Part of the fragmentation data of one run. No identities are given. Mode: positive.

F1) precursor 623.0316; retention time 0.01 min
540.0032	100
623.0319	81
477.9850	39
558.0146	32
393.9614	26
475.9887	23
455.9821	22
413.9692	16
415.9650	16
331.9414	15

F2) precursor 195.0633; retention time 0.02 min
138.0347	100
195.0629	22
110.0351	22
132.9260	22
150.9393	20
123.0091	17
154.0439	13
83.0194	8
142.9228	7
72.8938	6

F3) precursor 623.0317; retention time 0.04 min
540.0034	100
623.0314	87
477.9840	39
558.0144	34
393.9623	24
475.9884	24
455.9817	22
413.9695	17
331.9415	15
415.9646	15

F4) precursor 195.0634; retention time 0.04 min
138.0348	100
195.0632	36
110.0354	31
132.9257	23
150.9392	22
123.0081	15
154.0441	10
72.8934	8
83.0189	6
98.0218	5

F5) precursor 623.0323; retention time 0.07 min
540.0031	100
623.0308	88
477.9841	41
558.0134	33
393.9615	27
475.9887	25
455.9808	22
413.9688	17
415.9651	15
331.9415	14

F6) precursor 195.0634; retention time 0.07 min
138.0344	100
195.0633	31
110.0353	26
150.9381	18
132.9256	16
123.0088	16
154.0439	11
83.0189	7
139.0370	7
98.0220	7

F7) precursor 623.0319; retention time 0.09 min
540.0035	100
623.0314	83
477.9847	40
558.0148	35
393.9619	27
475.9880	24
455.9814	22
413.9694	18
331.9413	17
415.9653	16

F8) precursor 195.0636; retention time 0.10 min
138.0347	100
110.0348	28
195.0628	25
132.9256	24
150.9388	24
123.0092	15
154.0442	11
83.0196	8
72.8934	7
70.9143	5

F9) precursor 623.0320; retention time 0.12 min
540.0034	100
623.0316	88
477.9845	42
558.0150	34
393.9618	27
475.9885	25
455.9807	21
413.9694	15
415.9651	15
331.9417	14

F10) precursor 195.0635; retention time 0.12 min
138.0346	100
110.0353	30
195.0633	26
123.0085	20
150.9391	19
132.9263	18
154.0454	9
83.0194	7
72.8928	7
70.9137	6

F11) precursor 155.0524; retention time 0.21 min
110.0343	100
83.0184	41
93.0052	37
72.8940	28
82.0118	20
81.0026	20
155.0514	10
111.0393	9
95.0213	7
150.9383	7

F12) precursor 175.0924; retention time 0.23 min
70.0211	100
130.0654	14
118.0515	11
116.0357	7
71.0050	7
84.0405	5
68.0055	5
116.9526	5
98.9360	4
72.0377	4

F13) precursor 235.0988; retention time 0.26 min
110.0353	100
235.0987	36
162.0745	14
82.0110	10
217.0868	7
83.0191	7
93.0055	7
70.0210	5
207.1010	5
154.0444	5

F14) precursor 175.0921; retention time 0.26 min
70.0210	100
98.9375	16
130.0642	15
72.0367	11
84.0393	10
116.9516	7
98.0211	5
116.0344	5
72.8935	5
110.0344	5

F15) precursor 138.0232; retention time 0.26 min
119.0007	100
109.9990	42
138.0227	36
94.0258	25
92.0100	22
136.0298	18
94.0016	17
91.9846	14
110.0237	10
93.0175	10

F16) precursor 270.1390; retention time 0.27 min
211.0850	100
141.0347	20
165.0742	18
183.0869	15
110.0359	10
270.1385	10
98.0216	8
137.0138	8
212.0884	6
210.0992	6

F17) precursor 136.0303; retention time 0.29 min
119.0005	100
136.0300	35
91.9851	20
109.9986	17
94.0008	10
120.0032	8
81.9985	4
109.0139	4
91.0153	3

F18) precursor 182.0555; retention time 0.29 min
91.0146	100
119.0146	47
136.0435	41
95.0103	36
123.0100	31
107.0125	19
92.0181	7
118.0310	7
147.0152	3
76.9966	3

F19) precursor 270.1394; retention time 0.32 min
137.0142	100
211.0852	67
110.0351	30
141.0345	20
165.0741	15
193.0741	13
183.0871	12
136.0300	7
86.0559	7
138.0170	6

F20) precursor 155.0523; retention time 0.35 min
155.0523	100
70.0209	86
82.0239	56
127.0534	46
84.9987	17
99.0539	13
98.0217	9
83.0297	5
110.0240	5
153.0361	5

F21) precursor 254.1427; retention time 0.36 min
195.0885	100
167.0904	36
125.0375	23
98.0218	11
196.0916	8
254.1425	7
194.1042	6
70.0210	4
122.0624	3
168.0933	3

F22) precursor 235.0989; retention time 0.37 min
110.0353	100
235.0992	39
162.0748	13
82.0111	9
83.0189	8
207.1003	6
217.0872	6
93.0051	6
154.0439	5
70.0215	5

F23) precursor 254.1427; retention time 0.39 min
195.0885	100
167.0903	34
125.0374	24
98.0217	12
196.0917	8
254.1424	6
194.1043	5
70.0210	4
122.0625	3
154.0445	3

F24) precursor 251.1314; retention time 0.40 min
110.0351	100
195.0885	66
178.1077	33
167.0901	22
125.0372	16
251.1313	14
98.0216	8
93.0058	8
166.0332	7
223.1335	7

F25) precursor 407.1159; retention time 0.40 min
98.9375	100
271.0439	64
289.0538	53
116.9507	46
253.0309	27
134.9654	23
155.0525	12
195.0885	11
136.0415	10
254.1438	10

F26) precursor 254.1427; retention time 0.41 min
195.0883	100
167.0903	34
125.0373	24
98.0217	13
196.0917	9
254.1424	6
110.0349	6
194.1042	5
197.1028	5
122.0624	3

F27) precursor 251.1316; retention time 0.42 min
110.0352	100
195.0884	45
178.1075	29
167.0905	15
251.1306	14
120.0462	13
125.0377	11
166.0329	7
93.0056	7
83.0188	6

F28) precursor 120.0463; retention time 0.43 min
103.0168	100
91.0142	57
76.9960	33
104.0187	18
102.0088	17
120.0465	16
95.0106	15
118.0303	13
105.0074	12
92.0173	6

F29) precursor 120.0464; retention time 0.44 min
103.0166	100
91.0143	62
76.9958	37
120.0464	18
105.0075	18
104.0207	17
118.0301	14
95.0103	12
80.9913	10
102.0082	10

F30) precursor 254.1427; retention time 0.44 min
195.0884	100
167.0903	34
125.0373	24
98.0216	14
196.0916	8
254.1422	6
110.0351	5
197.1034	5
194.1039	5
169.1057	5

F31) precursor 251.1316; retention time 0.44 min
110.0351	100
195.0883	46
178.1079	29
120.0464	21
167.0907	15
251.1317	15
125.0375	12
82.0112	7
166.0332	7
83.0188	6

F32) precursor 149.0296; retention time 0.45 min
103.0171	100
91.0151	27
76.9961	24
79.0121	23
105.0070	17
95.0112	13
120.0121	10
93.0282	10
102.0093	8
109.0159	8

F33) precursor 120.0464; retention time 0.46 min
103.0171	100
91.0146	65
76.9965	63
104.0206	19
105.0060	17
120.0453	12
95.0102	11
118.0308	11
102.0114	9
92.0176	8

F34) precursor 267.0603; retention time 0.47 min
120.0464	100
166.0589	18
136.0291	12
100.0377	11
121.0496	10
103.0169	9
98.9369	6
131.0165	4
267.0594	3
107.0122	3

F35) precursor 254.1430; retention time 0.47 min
195.0886	100
167.0901	33
125.0373	25
98.0220	14
169.1054	6
197.1035	6
110.0346	6
196.0912	5
254.1421	5
194.1045	5

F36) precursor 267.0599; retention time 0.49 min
120.0463	100
98.9371	20
100.0380	17
166.0583	16
136.0301	11
103.0168	10
121.0492	10
116.9510	8
176.0296	5
267.0578	4

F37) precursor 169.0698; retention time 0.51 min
70.0210	100
98.0218	42
169.0704	39
104.0205	30
121.0489	27
96.0425	27
72.0005	27
107.0238	14
103.0170	14
119.0256	11

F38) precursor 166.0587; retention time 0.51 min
103.0168	100
120.0464	92
91.0144	11
93.0305	8
121.0486	8
76.9959	5
79.0114	5
123.0579	5
105.0068	4
104.0202	4

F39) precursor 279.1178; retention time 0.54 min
136.0438	100
98.9370	37
119.0145	29
91.0145	25
116.0356	17
116.9510	14
70.0216	7
137.0472	6
134.9638	6
118.0307	4

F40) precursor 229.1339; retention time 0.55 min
70.0211	100
181.0702	26
125.0371	18
169.0699	16
84.0394	14
120.0452	13
98.9380	11
84.0055	10
129.0704	8
86.0195	7

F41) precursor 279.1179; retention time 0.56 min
136.0433	100
98.9370	41
91.0147	32
116.0355	28
119.0145	27
116.9506	16
70.0209	11
137.0457	7
134.9642	6
117.0352	5

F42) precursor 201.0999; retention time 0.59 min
98.9371	100
116.9506	41
86.0558	23
134.9648	15
152.9766	6
153.0722	6
128.0727	5
126.0587	4
71.9085	4
110.0343	3

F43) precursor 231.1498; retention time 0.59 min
86.0558	100
69.0262	13
70.0205	12
107.0132	7
169.0705	6
181.0700	5
116.0358	5
132.9260	5
87.0587	5
136.0429	4

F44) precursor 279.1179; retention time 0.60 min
136.0443	100
98.9375	76
116.9505	39
116.0347	27
91.0144	26
119.0158	24
134.9646	18
167.0542	10
70.0199	10
137.0482	10

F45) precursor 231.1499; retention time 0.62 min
86.0555	100
70.0213	26
69.0259	10
107.0122	5
181.0715	5
72.0376	3
84.0397	3
110.0346	2
169.0677	2
118.0503	2

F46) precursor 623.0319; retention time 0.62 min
623.0317	100
540.0031	99
477.9838	41
558.0148	34
393.9614	24
475.9888	23
455.9816	21
413.9687	17
415.9649	15
331.9402	12

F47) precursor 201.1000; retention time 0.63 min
98.9373	100
116.9512	43
134.9637	12
86.0557	11
152.9763	7
153.0712	5
71.9084	4
99.9422	4
128.0743	4
126.0557	3

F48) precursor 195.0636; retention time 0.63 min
138.0345	100
195.0632	30
110.0355	27
123.0089	21
150.9391	20
132.9261	16
154.0445	10
70.0207	9
72.8939	8
139.0377	8

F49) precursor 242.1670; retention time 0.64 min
141.0711	100
113.0718	64
225.1385	62
152.1137	54
197.1403	48
84.0396	45
98.9371	39
86.0554	25
112.0403	24
112.9987	21

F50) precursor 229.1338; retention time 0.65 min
141.0712	100
70.0210	70
113.0722	62
86.0554	56
169.0696	24
84.9986	24
112.9985	14
211.0849	13
142.0749	12
96.0426	11

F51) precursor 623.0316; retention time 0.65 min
540.0034	100
623.0317	98
477.9844	40
558.0158	31
475.9890	23
393.9620	22
455.9818	22
413.9688	17
415.9637	15
331.9408	12

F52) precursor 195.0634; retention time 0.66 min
138.0347	100
195.0639	29
110.0348	26
150.9397	18
123.0090	16
132.9257	14
83.0197	8
154.0449	8
70.9146	7
139.0373	6

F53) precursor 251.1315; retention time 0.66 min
110.0350	100
178.1076	23
120.0464	23
251.1320	14
82.0113	11
83.0186	8
81.0030	7
148.9813	7
130.9697	6
93.0056	6

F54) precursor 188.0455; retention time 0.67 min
118.0303	100
143.0422	80
115.0190	50
142.0339	28
144.0488	24
117.0231	24
91.0146	23
146.0297	22
116.0246	9
170.0325	8

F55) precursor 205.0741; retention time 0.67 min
118.0303	100
146.0295	76
143.0419	46
144.0497	38
132.0481	27
115.0189	23
142.0340	23
170.0327	18
130.0323	17
117.0235	15

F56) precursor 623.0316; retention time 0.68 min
540.0033	100
623.0308	88
477.9844	38
558.0147	30
393.9616	28
475.9884	23
455.9810	18
413.9682	15
415.9647	13
331.9414	12

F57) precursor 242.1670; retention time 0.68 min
141.0711	100
113.0713	82
225.1383	76
152.1136	66
98.9374	58
197.1411	49
84.0396	35
112.0403	27
116.9506	25
86.0556	23

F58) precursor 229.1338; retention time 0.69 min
141.0708	100
113.0716	63
70.0213	56
86.0556	51
84.9990	25
169.0693	16
142.0739	14
116.0369	13
69.0254	12
84.0396	11

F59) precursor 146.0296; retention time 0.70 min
91.0147	100
117.0229	92
118.0293	57
143.0416	31
115.0197	30
144.0492	29
116.0223	9
90.0065	9
88.9979	8
127.0202	6

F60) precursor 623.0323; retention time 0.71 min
540.0031	100
623.0309	86
477.9843	38
558.0141	32
475.9887	24
455.9815	22
393.9622	21
413.9688	14
415.9640	14
331.9409	13

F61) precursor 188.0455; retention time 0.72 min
118.0303	100
143.0420	74
115.0189	53
91.0145	30
142.0341	30
117.0230	22
144.0489	19
146.0292	18
116.0246	10
119.0336	7

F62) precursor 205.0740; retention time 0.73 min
118.0304	100
146.0295	68
143.0421	47
144.0497	35
132.0482	27
115.0190	23
142.0341	23
130.0323	18
117.0232	17
170.0329	16

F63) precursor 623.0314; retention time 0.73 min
540.0038	100
623.0317	91
477.9840	39
558.0151	33
393.9618	25
475.9882	23
455.9818	20
413.9695	17
415.9662	13
331.9408	12

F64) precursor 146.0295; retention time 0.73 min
91.0146	100
117.0227	48
118.0301	30
144.0486	20
143.0424	18
88.9989	11
119.0334	10
115.0187	9
90.0057	6
116.0186	5

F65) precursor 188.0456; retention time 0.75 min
118.0302	100
143.0418	79
115.0191	56
91.0146	33
142.0340	28
117.0232	24
144.0490	22
146.0295	21
116.0253	11
170.0324	7

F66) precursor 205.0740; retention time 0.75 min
118.0303	100
146.0294	68
143.0419	45
144.0497	33
132.0480	25
115.0189	24
142.0340	24
130.0323	19
117.0234	16
170.0326	16

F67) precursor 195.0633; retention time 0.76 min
138.0348	100
98.0218	45
110.0350	27
132.9253	20
195.0633	20
150.9382	17
123.0084	15
70.0209	12
154.0455	10
83.0188	10

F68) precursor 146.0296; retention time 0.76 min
91.0139	100
117.0223	69
118.0287	38
143.0415	29
144.0481	27
115.0184	17
92.0194	14
116.0241	9
90.0066	8
64.9938	5

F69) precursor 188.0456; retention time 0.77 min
118.0304	100
143.0419	80
115.0191	52
91.0147	32
142.0343	30
117.0230	22
144.0486	21
146.0296	19
116.0248	10
170.0324	9

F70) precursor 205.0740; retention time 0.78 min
118.0304	100
146.0295	71
143.0420	47
144.0496	33
132.0483	27
142.0343	23
115.0189	23
130.0322	17
117.0232	16
170.0327	16

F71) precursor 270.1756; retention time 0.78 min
211.1213	100
183.1235	74
98.0217	22
166.0947	13
270.1754	13
141.0708	12
138.0959	11
212.1244	7
113.0719	7
184.1268	6

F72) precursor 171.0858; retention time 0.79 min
115.0191	100
112.9989	57
72.0370	56
98.0582	49
128.0238	35
142.0347	24
100.0382	21
84.9994	15
116.0176	14
72.0000	11

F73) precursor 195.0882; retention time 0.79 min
138.0345	100
98.0219	86
110.0346	26
70.0215	24
195.0881	22
123.0085	16
150.9386	14
154.0447	13
132.9251	12
109.0031	6

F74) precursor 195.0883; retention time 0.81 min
138.0346	100
98.0217	56
110.0355	24
123.0085	20
70.0207	19
195.0879	18
132.9257	18
150.9385	17
154.0443	9
83.0195	7

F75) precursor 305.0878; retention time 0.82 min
245.1093	100
217.1117	62
98.0214	26
200.0833	26
120.0460	19
91.0144	18
172.0843	15
175.0601	14
246.1119	14
218.1154	11

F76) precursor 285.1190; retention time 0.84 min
110.0350	100
120.0462	44
212.0962	39
285.1185	21
257.1209	14
82.0104	9
83.0187	8
166.0338	8
93.0052	6
213.0983	5

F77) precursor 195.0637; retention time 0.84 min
138.0345	100
98.0215	45
110.0349	30
195.0632	24
132.9252	20
70.0205	17
123.0092	17
150.9382	16
154.0457	8
83.0196	8

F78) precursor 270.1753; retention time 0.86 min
211.1210	100
183.1237	92
98.0220	29
166.0957	17
141.0709	14
138.0960	14
270.1758	11
98.9373	10
113.0712	9
212.1248	8

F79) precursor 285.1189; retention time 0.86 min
110.0353	100
120.0461	47
212.0954	41
285.1181	22
166.0338	12
257.1208	11
83.0194	11
82.0114	8
98.9375	7
93.0054	7

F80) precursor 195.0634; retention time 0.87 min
138.0348	100
98.0216	43
110.0352	28
195.0631	25
123.0083	18
132.9258	17
70.0207	17
150.9388	15
72.8932	8
154.0448	7

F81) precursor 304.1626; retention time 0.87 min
245.1090	100
217.1121	65
200.0835	32
120.0463	22
98.0219	20
172.0854	18
175.0594	15
304.1625	13
246.1118	12
91.0147	10

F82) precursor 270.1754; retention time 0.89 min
211.1217	100
183.1236	77
98.0218	28
141.0715	15
166.0951	13
270.1756	12
138.0956	11
113.0726	7
184.1259	5
86.0557	5

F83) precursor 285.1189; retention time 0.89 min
110.0352	100
120.0467	38
212.0957	38
285.1185	19
257.1212	9
166.0335	8
268.0903	8
83.0190	7
98.9376	7
93.0056	7

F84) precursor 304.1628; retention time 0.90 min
245.1091	100
217.1115	63
120.0462	27
200.0837	26
98.0223	21
172.0858	14
175.0594	11
304.1609	10
246.1134	8
218.1138	7

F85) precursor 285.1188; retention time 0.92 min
110.0350	100
120.0462	36
212.0948	35
285.1171	19
257.1194	8
98.9379	8
130.0317	7
82.0102	7
166.0331	7
83.0180	7

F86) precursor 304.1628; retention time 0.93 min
245.1089	100
217.1111	56
200.0829	28
98.0216	24
120.0463	22
175.0601	16
304.1638	14
86.0561	14
172.0853	12
246.1119	9

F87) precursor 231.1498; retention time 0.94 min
72.0370	100
86.0555	31
116.0359	23
70.0208	9
84.0392	8
132.9256	7
120.0468	7
150.9389	6
169.0695	6
181.0705	6

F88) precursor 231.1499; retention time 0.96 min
72.0374	100
86.0565	23
116.0367	14
120.0461	12
132.9266	10
70.0194	8
84.0392	7
125.0375	5
181.0739	5
98.9380	4

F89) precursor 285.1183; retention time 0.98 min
110.0353	100
120.0470	44
212.0956	35
98.9373	23
285.1200	15
257.1220	9
166.0327	9
82.0113	8
81.0033	7
116.9513	6

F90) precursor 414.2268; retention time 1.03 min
244.1097	100
147.0456	57
130.0160	22
143.0873	19
227.0797	17
245.1121	11
70.0211	10
86.0553	8
98.9380	8
331.1034	4

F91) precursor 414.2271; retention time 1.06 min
244.1094	100
147.0465	75
227.0821	23
130.0170	21
70.0208	19
143.0877	18
245.1139	13
86.0553	10
98.9383	8
331.1057	5

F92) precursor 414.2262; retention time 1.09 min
244.1093	100
147.0460	63
143.0878	25
130.0166	22
70.0209	12
98.9373	10
331.1052	9
116.9504	8
86.0554	8
176.9084	8

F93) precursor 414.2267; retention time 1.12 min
244.1091	100
147.0465	65
130.0170	35
143.0867	18
70.0212	16
98.9377	15
313.0948	14
245.1120	13
331.1057	12
227.0803	10

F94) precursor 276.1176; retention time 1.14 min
120.0463	100
98.9370	37
116.9505	20
84.0032	14
186.0658	13
231.0929	13
91.0147	13
134.9629	12
191.0609	11
121.0500	7

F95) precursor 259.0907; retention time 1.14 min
98.9372	100
116.9511	48
134.9638	19
197.1049	16
150.9386	14
132.9269	10
120.0474	10
84.0398	7
155.9448	5
175.0611	5

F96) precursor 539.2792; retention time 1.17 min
127.0535	100
155.0522	79
215.1177	57
539.2828	39
385.1977	35
325.1387	23
250.0998	20
482.2592	19
268.1125	18
70.0208	13

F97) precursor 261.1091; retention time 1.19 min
98.9373	100
197.1040	63
116.9507	54
169.1061	25
134.9642	19
141.0711	16
101.0324	10
188.0456	10
120.0462	7
113.0726	7

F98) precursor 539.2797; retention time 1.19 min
127.0537	100
155.0520	55
215.1174	48
385.1961	31
539.2826	27
325.1388	18
482.2595	17
250.1008	17
268.1103	15
171.0499	15

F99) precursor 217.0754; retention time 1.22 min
144.0499	100
98.9370	54
116.9509	27
150.9380	20
132.9262	14
134.9638	14
143.0417	9
145.0528	6
142.9231	4
130.0329	3

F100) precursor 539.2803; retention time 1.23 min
127.0536	100
155.0531	62
539.2807	53
215.1173	52
385.1972	31
325.1382	25
171.0480	19
268.1084	19
250.0973	13
203.0796	12

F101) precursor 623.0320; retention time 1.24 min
540.0032	100
623.0318	86
477.9840	40
558.0151	35
393.9618	26
475.9882	25
455.9822	23
413.9688	18
415.9646	16
331.9413	15

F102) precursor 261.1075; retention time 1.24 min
98.9375	100
116.9509	39
197.1043	38
107.0128	37
136.0436	22
134.9638	19
169.1067	18
154.0443	12
141.0709	11
155.0513	8

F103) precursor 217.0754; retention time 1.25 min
144.0502	100
98.9372	85
116.9506	37
132.9256	31
150.9388	26
134.9654	12
142.9223	9
145.0521	8
130.0320	7
143.0406	7

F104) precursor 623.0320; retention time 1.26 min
540.0029	100
623.0309	82
477.9842	40
558.0146	35
393.9622	28
475.9886	25
455.9815	23
413.9688	16
415.9651	15
331.9420	14

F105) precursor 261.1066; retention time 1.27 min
98.9372	100
107.0125	93
136.0438	56
197.1043	53
116.9503	43
154.0439	31
155.0516	21
169.1061	18
134.9646	18
141.0704	17

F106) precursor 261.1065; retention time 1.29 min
107.0126	100
98.9371	100
136.0441	52
197.1046	52
154.0448	34
116.9508	31
155.0511	24
169.1060	22
134.9649	18
141.0710	18

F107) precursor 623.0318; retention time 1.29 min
540.0032	100
623.0314	91
477.9844	40
558.0151	34
475.9887	25
393.9618	24
455.9816	20
413.9693	16
331.9411	13
415.9661	12

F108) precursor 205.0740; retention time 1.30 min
120.0465	100
103.0169	39
91.0142	27
114.0067	20
132.0480	18
130.0319	13
121.0486	10
131.0184	8
162.9911	6
102.9301	5

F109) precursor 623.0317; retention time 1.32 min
540.0033	100
623.0313	83
477.9847	39
558.0144	37
393.9616	27
475.9888	25
455.9823	22
413.9688	17
331.9416	16
415.9639	15

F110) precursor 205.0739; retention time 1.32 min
120.0463	100
103.0167	48
132.0474	19
91.0145	18
114.0074	16
131.0172	9
117.0219	9
130.0319	7
162.9908	7
105.0336	6

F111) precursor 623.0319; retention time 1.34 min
540.0037	100
623.0319	84
477.9847	37
558.0150	35
393.9619	26
475.9886	24
455.9825	21
413.9697	18
415.9650	15
331.9417	14

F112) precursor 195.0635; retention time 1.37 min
138.0344	100
195.0627	27
110.0351	23
123.0087	20
150.9389	18
132.9259	17
154.0439	14
70.0209	11
83.0191	10
98.0210	8

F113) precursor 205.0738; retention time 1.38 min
120.0458	100
103.0169	37
91.0149	23
130.0334	14
132.0483	13
102.9305	10
181.0030	10
114.0063	10
118.0295	8
105.0330	8

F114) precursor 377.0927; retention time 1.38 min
333.0403	100
136.0446	56
208.9779	31
292.9688	30
335.0800	25
315.0298	18
98.9379	16
256.9479	15
317.0677	15
226.9895	14

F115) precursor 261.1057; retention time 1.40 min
107.0126	100
136.0437	86
154.0443	40
155.0517	19
98.0217	18
113.0357	17
119.0144	16
98.9370	14
70.0210	13
91.0151	11

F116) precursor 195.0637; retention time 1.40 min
138.0343	100
110.0355	27
154.0448	21
195.0631	21
132.9264	19
123.0085	17
150.9387	14
124.0784	12
70.0211	10
83.0194	9

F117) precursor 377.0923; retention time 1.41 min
333.0403	100
136.0434	63
208.9771	32
315.0276	23
335.0792	23
317.0656	17
292.9724	16
334.0448	16
98.9365	12
116.0352	11

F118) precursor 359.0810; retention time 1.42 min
335.0797	100
317.0678	49
299.0552	32
336.0829	12
98.9372	12
116.9508	7
211.0088	7
110.0353	6
129.0687	6
318.0698	5

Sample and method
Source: Paenibacillus
MS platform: impact HD
Material: bacterial culture extract
Time: 96 h
Medium: BHI
Treatment: coffee extract
Project: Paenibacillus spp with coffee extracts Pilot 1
